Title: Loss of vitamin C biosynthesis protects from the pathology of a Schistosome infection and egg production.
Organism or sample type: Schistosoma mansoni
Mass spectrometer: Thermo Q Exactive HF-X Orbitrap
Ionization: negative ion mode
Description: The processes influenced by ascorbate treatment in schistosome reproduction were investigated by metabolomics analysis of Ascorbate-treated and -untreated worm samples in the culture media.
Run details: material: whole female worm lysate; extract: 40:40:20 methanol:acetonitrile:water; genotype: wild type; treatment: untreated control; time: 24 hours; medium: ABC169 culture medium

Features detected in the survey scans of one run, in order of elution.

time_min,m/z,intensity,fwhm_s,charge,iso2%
8.63,164.979,1.6e6,5,1,-
8.63,165.058,1.3e6,7,-,-
8.63,165.015,1.1e6,9,-,-
8.63,145.051,9.9e5,13,-,-
8.63,547.168,9.3e5,10,1,-
8.63,165.023,9.1e5,22,-,-
8.63,143.035,6.6e5,15,-,-
8.63,159.030,5.5e5,11,-,-
8.63,555.154,5.2e5,10,-,-
8.63,142.020,3.6e5,25,-,-
8.63,111.020,3.1e5,14,-,-
8.63,280.020,3.0e5,9,-,-
8.63,284.029,2.7e5,13,-,-
8.63,261.073,2.5e5,9,-,-
8.63,123.009,2.2e5,23,-,-
8.63,317.110,2.0e5,13,-,-
8.63,222.062,1.9e5,7,-,-
8.63,138.020,1.6e5,108,-,-
8.63,77.876,1.4e5,15,-,-
8.63,77.831,1.2e5,17,-,-
8.63,116.934,1.2e5,34,-,-
8.65,154.062,2.5e6,17,1,-
8.65,258.038,2.5e6,9,-,-
8.65,359.120,1.3e6,9,1,-
8.65,261.059,1.1e6,11,-,-
8.65,232.130,5.1e5,19,-,-
8.65,225.405,4.4e5,11,-,-
8.65,214.975,3.7e5,11,-,-
8.65,275.125,3.5e5,7,-,-
8.65,242.052,2.8e5,14,-,-
8.65,125.027,2.5e5,10,-,-
8.65,225.062,2.4e5,9,-,-
8.65,308.099,2.3e5,10,-,-
8.65,300.492,2.0e5,13,-,-
8.65,77.040,2.0e5,11,-,-
8.65,201.038,1.9e5,9,-,-
8.65,102.064,1.3e5,31,-,-
8.65,383.119,1.3e5,16,-,-
8.65,137.036,1.2e5,34,-,-
8.67,179.062,7.1e5,9,-,-
8.67,171.041,4.3e5,9,-,-
8.67,179.065,3.1e5,11,-,-
8.67,205.053,3.1e5,14,-,-
8.67,111.009,2.9e5,11,-,-
8.67,239.064,2.8e5,8,-,-
8.67,277.033,2.8e5,17,-,-
8.67,179.043,2.4e5,14,-,-
8.67,212.075,2.0e5,39,-,-
8.67,179.074,1.9e5,10,-,-
8.67,204.071,1.7e5,7,-,-
8.67,445.083,1.7e5,11,-,-
8.67,157.062,1.6e5,13,-,-
8.67,77.888,1.3e5,15,-,-
8.67,102.028,1.1e5,13,-,-
8.69,382.100,7.8e5,8,1,-
8.69,85.029,4.0e5,10,-,-
8.69,95.025,2.1e5,18,-,-
8.69,223.020,1.8e5,16,-,-
8.69,157.006,1.4e5,24,-,-
8.69,539.138,1.4e5,8,-,-
8.71,122.033,2.2e6,24,1,-
8.71,274.105,1.0e6,8,1,-
8.71,290.099,9.3e5,8,-,-
8.71,165.015,9.2e5,5,-,-
8.71,221.060,5.6e5,18,-,-
8.71,121.054,4.2e5,16,-,-
8.71,255.237,3.3e5,15,-,-
8.71,360.011,3.0e5,18,-,-
8.71,143.108,1.9e5,92,-,-
8.71,503.162,1.4e5,8,-,-
8.71,185.082,1.4e5,17,-,-
8.71,243.027,1.1e5,10,-,-
8.71,544.226,1.1e5,9,-,-
8.73,165.058,1.6e6,19,1,-
8.73,260.089,1.3e6,16,1,-
8.73,202.120,2.9e5,15,-,-
8.73,77.040,2.6e5,8,-,-
8.73,144.992,1.1e5,15,-,-
8.73,196.065,1.1e5,19,-,-
8.75,171.006,1.3e6,15,-,-
8.75,93.035,5.2e5,24,-,-
8.75,274.141,4.5e5,13,-,-
8.75,260.125,3.3e5,14,-,-
8.75,673.202,2.7e5,11,-,-
8.75,242.078,2.6e5,9,-,-
8.75,337.001,2.2e5,30,-,-
8.75,121.026,2.1e5,11,-,-
8.75,196.073,2.0e5,7,-,-
8.75,201.052,2.0e5,19,-,-
8.75,330.094,1.7e5,17,-,-
8.75,109.041,1.7e5,30,-,-
8.75,185.155,1.2e5,33,-,-
8.76,265.083,3.1e5,10,-,-
8.76,165.033,2.8e5,19,-,-
8.76,165.006,2.7e5,16,-,-
8.76,385.975,2.5e5,25,-,-
8.76,299.065,1.8e5,7,-,-
8.76,239.145,1.8e5,5,-,-
8.76,457.194,1.7e5,8,-,-
8.76,165.002,1.3e5,21,-,-
8.76,467.035,9.8e4,16,-,-
8.78,161.045,1.9e6,8,-,-
8.78,219.062,5.2e5,14,-,-
8.78,155.004,3.2e5,73,-,-
8.78,119.059,1.6e5,21,-,-
8.80,558.064,3.3e6,15,1,4
8.80,374.157,7.0e5,9,1,-
8.80,193.035,4.8e5,22,-,-
8.80,343.995,3.2e5,13,-,-
8.80,580.046,2.5e5,17,-,-
8.80,189.052,2.4e5,13,-,-
8.80,165.036,1.4e5,8,-,-
8.80,165.011,1.2e5,15,-,-
8.80,216.051,1.1e5,9,-,-
8.82,96.009,1.8e5,11,-,-
8.82,255.158,1.6e5,27,-,-
8.82,333.055,1.3e5,9,-,-
8.84,255.228,2.2e5,8,-,-
8.84,276.084,2.1e5,10,-,-
8.86,174.041,7.7e5,9,1,-
8.86,401.006,1.2e5,13,-,-
8.88,147.030,8.6e5,32,-,-
8.88,131.035,3.8e5,45,-,-
8.88,341.109,2.9e5,14,-,-
8.88,270.968,1.1e5,22,-,-
8.88,156.030,9.9e4,25,-,-
8.88,401.130,9.8e4,9,-,-
8.90,243.028,1.7e5,7,-,-
8.90,121.032,1.6e5,26,-,-
8.92,445.053,2.4e6,10,1,-
8.92,246.073,3.1e5,21,-,-
8.92,421.006,2.6e5,8,-,-
8.92,228.063,2.3e5,14,-,-
8.92,352.997,2.1e5,9,-,-
8.92,306.989,2.0e5,19,-,-
8.92,303.095,1.9e5,13,-,-
8.92,88.025,1.4e5,6,-,-
8.92,354.994,1.3e5,8,-,-
8.94,94.981,2.6e6,35,-,-
8.94,291.084,1.8e6,16,-,-
8.94,165.058,8.9e5,10,-,-
8.94,165.023,4.7e5,14,-,-
8.94,493.026,2.4e5,8,-,-
8.94,255.310,1.5e5,24,-,-
8.94,88.056,1.3e5,31,-,-
8.96,461.081,1.9e5,9,-,-
8.96,190.018,1.4e5,26,-,-
8.96,209.013,1.2e5,32,-,-
8.97,324.946,4.7e5,10,-,-
8.97,101.063,1.2e5,14,-,-
8.97,288.950,1.1e5,9,-,-
8.99,168.991,3.0e6,8,-,-
8.99,338.989,2.0e6,8,1,-
8.99,246.968,8.8e5,9,-,-
8.99,326.934,6.5e5,9,-,-
8.99,335.018,5.2e5,8,1,-
8.99,398.955,4.0e5,7,-,-
8.99,303.035,3.8e5,14,2,-
8.99,628.057,3.6e5,17,1,-
8.99,125.900,2.2e5,45,-,-
8.99,292.087,2.2e5,15,-,-
8.99,228.958,2.0e5,11,-,-
8.99,374.132,1.9e5,23,-,-
8.99,380.945,1.4e5,5,-,-
8.99,429.021,1.3e5,7,-,-
8.99,283.255,1.1e5,25,-,-
8.99,147.946,1.1e5,29,-,-
8.99,225.008,1.1e5,22,-,-
8.99,340.125,9.7e4,9,-,-
9.01,401.016,3.0e5,9,-,-
9.01,644.030,1.7e5,23,-,-
9.01,348.001,1.6e5,10,-,-
9.01,268.916,1.4e5,9,-,-
9.01,386.901,1.4e5,8,-,-
9.01,766.108,1.2e5,18,-,-
9.01,606.101,1.2e5,10,-,-
9.03,399.010,6.6e5,10,-,-
9.03,382.550,3.5e5,17,2,-
9.03,308.924,1.7e5,8,-,-
9.03,726.033,1.5e5,17,-,-
9.03,283.257,1.2e5,13,-,-
9.03,684.052,1.1e5,10,-,-
9.03,605.802,9.8e4,9,-,-
9.05,302.534,1.5e6,17,1,-
9.05,266.968,8.0e5,11,-,-
9.05,121.055,1.7e5,8,-,-
9.05,224.024,1.4e5,11,-,-
9.05,210.029,1.2e5,7,-,-
9.05,606.351,1.1e5,11,-,-
9.07,400.146,1.8e5,10,-,-
9.07,352.862,1.1e5,19,-,-
9.09,196.895,3.1e5,14,-,-
9.09,325.184,3.0e5,27,-,-
9.09,170.997,2.3e5,24,-,-
9.09,426.003,1.3e5,15,-,-
9.09,118.951,1.0e5,14,-,-
9.09,262.093,9.9e4,19,-,-
9.11,176.936,2.9e6,9,-,-
9.11,178.973,1.1e6,34,-,-
9.11,73.029,5.6e5,50,-,-
